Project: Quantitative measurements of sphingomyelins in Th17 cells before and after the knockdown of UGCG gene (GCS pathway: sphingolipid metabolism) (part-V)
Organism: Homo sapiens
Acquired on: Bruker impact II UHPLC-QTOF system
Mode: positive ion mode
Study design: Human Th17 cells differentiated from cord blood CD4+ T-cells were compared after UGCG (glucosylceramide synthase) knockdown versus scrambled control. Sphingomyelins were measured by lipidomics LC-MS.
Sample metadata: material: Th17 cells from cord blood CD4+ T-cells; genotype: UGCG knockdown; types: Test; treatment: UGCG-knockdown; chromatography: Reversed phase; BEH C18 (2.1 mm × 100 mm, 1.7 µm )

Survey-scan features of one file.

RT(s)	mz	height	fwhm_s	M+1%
420	954.717	1.3e3	4	92
420	994.709	1.1e3	3	-
420	754.544	7.8e2	11	-
420	680.579	1.3e3	11	-
420	595.443	9.3e2	5	-
421	720.525	9.7e2	4	-
421	688.517	9.4e2	33	-
421	669.536	8.4e2	3	-
421	706.589	1.3e3	21	47
421	685.515	1.3e3	10	-
421	664.583	1.2e3	9	-
421	838.626	9.2e2	4	-
422	635.455	9.3e2	16	-
422	732.585	4.4e3	9	-
422	731.602	3.1e3	29	-
422	727.525	1.7e3	9	-
422	566.401	8.6e2	11	-
422	957.746	7.6e2	2	-
423	966.220	1.5e3	4	97
423	704.512	9.2e2	29	-
423	703.508	8.9e2	21	-
423	258.277	7.6e2	20	-
423	602.570	2.9e3	4	40
423	747.551	2.5e3	9	53
423	684.566	1.2e3	8	61
423	740.636	1.2e3	11	62
423	726.620	9.8e2	8	-
423	363.074	8.2e2	14	-
423	371.238	7.8e2	6	-
424	873.263	3.6e3	5	-
424	874.263	3.2e3	4	77
424	733.591	2.1e3	6	-
424	589.401	1.8e3	4	-
424	946.713	1.5e3	5	74
424	708.530	1.1e3	9	-
424	646.609	1.0e3	9	-
424	577.332	9.8e2	133	-
424	591.401	9.7e2	3	-
424	812.610	8.0e2	2	-
424	241.886	7.6e2	5	-
424	628.598	3.0e3	4	40
424	790.556	2.6e3	38	-
424	668.592	2.2e3	4	47
424	816.296	8.2e2	3	-
424	706.503	7.8e2	8	-
425	706.572	4.4e3	5	50
425	605.508	9.7e2	6	-
425	797.623	8.4e2	10	-
425	621.481	1.1e3	6	-
426	851.635	2.9e3	4	56
426	787.581	1.8e3	10	-
426	529.459	1.4e3	4	-
426	903.648	1.3e3	5	66
426	520.507	1.1e3	6	-
426	582.427	1.1e3	9	-
426	779.556	9.4e2	9	70
426	669.520	9.0e2	4	-
426	623.454	4.5e3	7	45
426	637.492	2.6e3	4	56
426	875.602	2.3e3	5	58
426	398.339	1.7e3	4	54
426	599.537	1.3e3	4	49
426	812.540	9.3e2	33	-
426	934.614	8.4e2	3	-
426	771.607	8.0e2	8	-
426	772.613	7.5e2	3	-
426	815.557	7.4e2	5	76
427	595.389	9.1e2	3	-
427	551.385	8.8e2	12	-
427	792.668	4.0e3	5	52
427	761.569	3.0e3	11	-
427	832.659	1.8e3	5	66
427	791.561	1.6e3	37	-
427	745.591	1.3e3	14	67
427	650.437	1.2e3	200	-
427	476.306	9.7e2	34	-
427	659.510	9.2e2	8	-
427	520.331	8.4e2	20	-
427	685.515	8.1e2	3	-
427	741.640	7.5e2	4	-
428	775.664	1.9e3	7	53
428	800.613	1.2e3	7	-
428	284.293	9.1e2	138	-
428	616.563	8.9e2	4	-
428	774.597	3.1e3	6	59
428	810.676	2.8e3	3	54
428	609.460	2.2e3	7	37
428	576.568	9.8e2	3	-
428	716.529	8.4e2	11	-
428	325.319	8.1e2	5	-
428	848.631	7.8e2	6	-
428	664.621	7.7e2	4	-
429	621.462	3.6e3	6	44
429	605.488	1.1e3	6	-
429	431.239	9.8e2	32	-
429	1114.343	9.6e2	3	102
429	406.242	8.4e2	53	-
429	557.443	7.3e2	17	-
429	717.519	2.2e3	5	60
429	681.517	9.5e2	6	68
429	701.545	8.3e2	4	-
429	733.612	7.9e2	20	-
430	715.528	1.4e3	74	-
430	877.633	1.1e3	5	76
430	689.511	8.5e2	9	-
430	371.238	8.1e2	10	-
430	771.637	7.7e2	3	-
430	508.374	7.5e2	27	-
431	385.332	2.3e3	4	47
431	659.603	2.1e3	4	51
431	825.621	1.8e3	5	67
431	569.496	8.4e2	11	-
431	694.462	8.2e2	40	-
431	363.074	8.2e2	14	-
431	241.885	8.1e2	5	-
431	637.621	2.4e3	5	40
431	748.581	2.1e3	9	51
431	675.576	1.7e3	4	50
432	784.662	3.9e3	4	48
432	604.600	8.5e2	2	-
432	849.587	8.1e2	4	-
432	669.482	7.7e2	6	-
432	766.652	4.2e3	4	43
432	806.645	2.0e3	4	56
432	387.232	2.0e3	96	-
432	822.617	8.0e2	3	-
432	256.904	7.8e2	9	-
433	558.543	1.2e3	3	-
433	302.285	8.4e2	19	-
433	593.447	1.5e3	16	41
433	775.581	1.1e3	20	-
433	828.684	9.2e2	4	-
434	706.588	1.3e3	16	-
434	563.499	8.0e2	4	-
434	579.475	7.6e2	5	-
434	802.667	1.8e3	5	63
435	935.340	1.5e3	4	90
435	934.339	1.5e3	4	-
435	837.677	1.2e3	4	-
435	485.300	9.1e2	34	-
435	736.633	7.5e2	6	-
436	603.528	2.2e3	5	41
436	666.600	1.2e3	6	-
436	897.709	1.2e3	7	-
436	713.565	5.6e3	7	46
436	827.695	1.6e3	6	64
436	727.491	1.5e3	6	51
436	563.537	1.4e3	5	-
436	685.478	9.1e2	5	-
436	671.557	8.6e2	6	-
436	779.520	8.5e2	9	-
437	640.584	5.4e3	4	57
437	605.547	1.6e3	7	54
437	648.626	7.6e2	3	-
437	870.690	5.3e3	5	52
437	645.540	5.0e3	5	43
437	896.705	1.9e3	7	-
437	753.506	1.3e3	9	53
437	637.467	1.2e3	32	-
437	674.626	9.2e2	4	-
437	808.572	7.4e2	14	-
438	739.580	2.5e3	7	42
438	776.649	2.0e3	5	53
438	784.617	1.4e3	5	54
438	708.505	9.9e2	20	-
438	733.544	8.4e2	3	-
438	734.625	3.8e3	8	53
438	758.602	3.4e3	5	66
438	313.272	2.7e3	5	-
438	555.531	2.4e3	4	45
438	1060.750	1.3e3	4	74
438	659.480	9.5e2	21	-
438	780.584	8.3e2	5	-
438	439.379	8.1e2	13	-
438	720.525	7.9e2	3	-
439	631.551	3.5e3	5	44
439	705.582	2.5e3	32	-
439	1100.741	2.0e3	5	75
439	341.304	2.0e3	5	-
439	947.280	1.1e3	5	-
439	948.281	1.1e3	4	93
439	718.524	1.0e3	9	-
439	651.647	8.2e2	2	-
439	681.489	7.9e2	13	-
439	679.559	3.0e3	5	50
439	811.663	1.1e3	5	-
439	701.545	9.5e2	6	-
439	291.054	9.1e2	83	-
439	280.160	8.2e2	8	-
440	844.674	3.6e3	6	55
440	733.502	1.1e3	25	75
440	226.104	8.7e2	47	-
440	393.293	8.6e2	34	-
440	700.249	7.9e2	8	-
440	392.337	7.3e2	4	-
441	791.627	9.9e2	4	-
441	721.552	8.2e2	32	-
441	768.666	8.1e2	9	-
441	414.267	1.4e3	76	-
441	833.603	1.0e3	7	-
